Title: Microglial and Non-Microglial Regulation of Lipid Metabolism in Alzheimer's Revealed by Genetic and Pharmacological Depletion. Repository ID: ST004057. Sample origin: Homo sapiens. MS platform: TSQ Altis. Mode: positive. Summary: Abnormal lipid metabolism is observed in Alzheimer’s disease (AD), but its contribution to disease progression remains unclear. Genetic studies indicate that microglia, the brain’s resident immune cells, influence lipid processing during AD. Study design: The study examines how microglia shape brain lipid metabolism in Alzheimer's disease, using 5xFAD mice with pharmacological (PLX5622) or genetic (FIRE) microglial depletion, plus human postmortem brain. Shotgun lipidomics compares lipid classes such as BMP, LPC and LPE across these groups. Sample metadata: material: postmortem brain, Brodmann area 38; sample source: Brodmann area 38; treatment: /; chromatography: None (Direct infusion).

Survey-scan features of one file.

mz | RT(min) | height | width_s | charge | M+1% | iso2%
293.1 | 0.03 | 5.2e5 | 3 | 1 | 22 | -
218.0 | 0.03 | 3.5e5 | 3 | - | - | -
585.4 | 0.03 | 3.3e5 | 3 | - | - | -
584.3 | 0.03 | 2.9e5 | 4 | - | - | -
519.3 | 0.03 | 2.6e5 | 3 | - | - | -
295.1 | 0.03 | 2.3e5 | 3 | - | - | -
503.3 | 0.03 | 1.7e5 | 3 | - | - | -
411.2 | 0.03 | 1.3e5 | 3 | - | - | -
245.1 | 0.04 | 3.0e6 | 4 | - | - | -
213.1 | 0.04 | 9.0e5 | 6 | - | - | -
207.1 | 0.04 | 3.1e5 | 3 | 1 | 8 | -
580.4 | 0.04 | 1.5e5 | 5 | - | - | -
244.1 | 0.04 | 1.4e5 | 5 | - | - | -
513.3 | 0.04 | 1.3e5 | 6 | 1 | 34 | -
510.2 | 0.04 | 1.2e5 | 4 | - | - | -
211.0 | 0.05 | 4.7e5 | 3 | - | - | -
319.1 | 0.05 | 4.5e5 | 3 | 1 | 27 | -
209.0 | 0.05 | 3.4e5 | 3 | - | - | -
215.0 | 0.05 | 2.8e5 | 5 | - | - | -
255.1 | 0.05 | 2.8e5 | 3 | - | - | -
212.1 | 0.05 | 1.5e5 | 2 | - | - | -
397.2 | 0.05 | 1.4e5 | 6 | - | - | -
437.3 | 0.05 | 1.3e5 | 3 | - | - | -
464.1 | 0.05 | 1.3e5 | 3 | - | - | -
301.1 | 0.07 | 3.0e6 | 4 | 1 | 15 | 8
268.0 | 0.07 | 1.3e6 | 3 | - | - | -
267.0 | 0.07 | 3.7e5 | 3 | - | - | -
304.2 | 0.07 | 2.9e5 | 5 | - | - | -
589.4 | 0.07 | 2.8e5 | 3 | 1 | 27 | -
360.1 | 0.07 | 2.6e5 | 3 | - | - | -
363.2 | 0.07 | 2.5e5 | 3 | - | - | -
220.0 | 0.07 | 1.9e5 | 3 | - | - | -
221.1 | 0.07 | 1.8e5 | 3 | 1 | 14 | -
489.3 | 0.07 | 1.8e5 | 3 | 1 | 34 | 28
563.4 | 0.07 | 1.5e5 | 3 | - | - | -
535.4 | 0.07 | 1.2e5 | 5 | 1 | 55 | -
359.1 | 0.07 | 1.1e5 | 5 | - | - | -
337.1 | 0.08 | 3.2e6 | 3 | 1 | 8 | -
335.1 | 0.08 | 1.2e6 | 3 | - | - | -
311.1 | 0.08 | 4.6e5 | 3 | - | - | -
309.1 | 0.08 | 3.9e5 | 4 | 1 | 29 | -
586.3 | 0.08 | 2.9e5 | 4 | - | - | -
501.3 | 0.08 | 2.7e5 | 2 | - | - | -
502.3 | 0.08 | 2.1e5 | 3 | 1 | 35 | -
235.1 | 0.08 | 2.1e5 | 3 | 1 | 22 | -
588.6 | 0.08 | 2.0e5 | 2 | - | - | -
528.3 | 0.08 | 1.9e5 | 4 | - | - | -
587.7 | 0.08 | 1.2e5 | 3 | - | - | -
289.1 | 0.09 | 7.2e5 | 3 | - | - | -
241.1 | 0.09 | 2.8e5 | 3 | - | - | -
243.0 | 0.09 | 2.2e5 | 3 | - | - | -
271.1 | 0.09 | 1.9e5 | 3 | - | - | -
405.3 | 0.09 | 1.4e5 | 3 | - | - | -
242.1 | 0.09 | 1.2e5 | 3 | - | - | -
379.3 | 0.11 | 7.6e5 | 3 | 1 | 14 | -
305.1 | 0.11 | 7.4e5 | 2 | 1 | 9 | 28
275.1 | 0.11 | 3.2e5 | 3 | - | - | -
211.0 | 0.11 | 2.3e5 | 4 | - | - | -
329.2 | 0.11 | 2.1e5 | 4 | 1 | 26 | -
269.0 | 0.11 | 2.0e5 | 5 | 1 | 26 | -
209.1 | 0.11 | 1.8e5 | 3 | - | - | -
577.3 | 0.11 | 1.6e5 | 4 | 1 | 32 | -
210.0 | 0.11 | 1.2e5 | 3 | - | - | -
361.2 | 0.11 | 1.1e5 | 5 | - | - | -
319.1 | 0.12 | 3.5e5 | 3 | - | - | -
251.0 | 0.12 | 2.1e5 | 3 | - | - | -
253.1 | 0.12 | 2.1e5 | 4 | - | - | -
313.1 | 0.12 | 1.5e5 | 3 | - | - | -
524.3 | 0.12 | 1.4e5 | 3 | - | - | -
377.2 | 0.12 | 1.4e5 | 4 | 1 | 29 | -
523.3 | 0.12 | 1.4e5 | 2 | - | - | -
349.1 | 0.13 | 2.4e6 | 3 | 1 | 17 | 7
249.1 | 0.13 | 3.4e5 | 4 | - | - | -
265.1 | 0.13 | 2.6e5 | 3 | - | - | -
303.1 | 0.15 | 1.4e5 | 3 | - | - | -
583.5 | 0.15 | 1.1e5 | 6 | - | - | -
365.1 | 0.16 | 8.0e6 | 3 | 1 | 24 | 4
337.1 | 0.16 | 2.4e6 | 3 | 1 | 29 | 9
223.1 | 0.16 | 3.8e5 | 3 | 1 | 9 | -
219.1 | 0.16 | 3.6e5 | 3 | - | - | -
548.3 | 0.16 | 3.2e5 | 2 | 1 | 33 | 28
551.4 | 0.16 | 2.1e5 | 5 | - | - | -
552.3 | 0.16 | 2.0e5 | 6 | 1 | 41 | -
369.2 | 0.16 | 1.8e5 | 2 | 1 | 32 | -
343.2 | 0.16 | 1.8e5 | 3 | - | - | -
221.1 | 0.16 | 1.7e5 | 3 | - | - | -
363.2 | 0.16 | 1.6e5 | 3 | 1 | 29 | -
341.1 | 0.16 | 1.6e5 | 3 | 1 | 22 | -
563.3 | 0.16 | 1.5e5 | 4 | - | - | -
218.2 | 0.16 | 1.5e5 | 3 | - | - | -
561.4 | 0.16 | 1.5e5 | 3 | - | - | -
566.4 | 0.16 | 1.4e5 | 3 | - | - | -
429.3 | 0.16 | 1.4e5 | 3 | - | - | -
556.4 | 0.16 | 1.4e5 | 5 | - | - | -
317.2 | 0.16 | 1.3e5 | 3 | - | - | -
558.4 | 0.16 | 1.2e5 | 5 | - | - | -
220.1 | 0.16 | 1.2e5 | 3 | - | - | -
261.0 | 0.17 | 5.8e6 | 3 | - | - | -
229.1 | 0.17 | 3.3e6 | 3 | 1 | 15 | 6
233.0 | 0.17 | 1.9e6 | 3 | 1 | 14 | 17
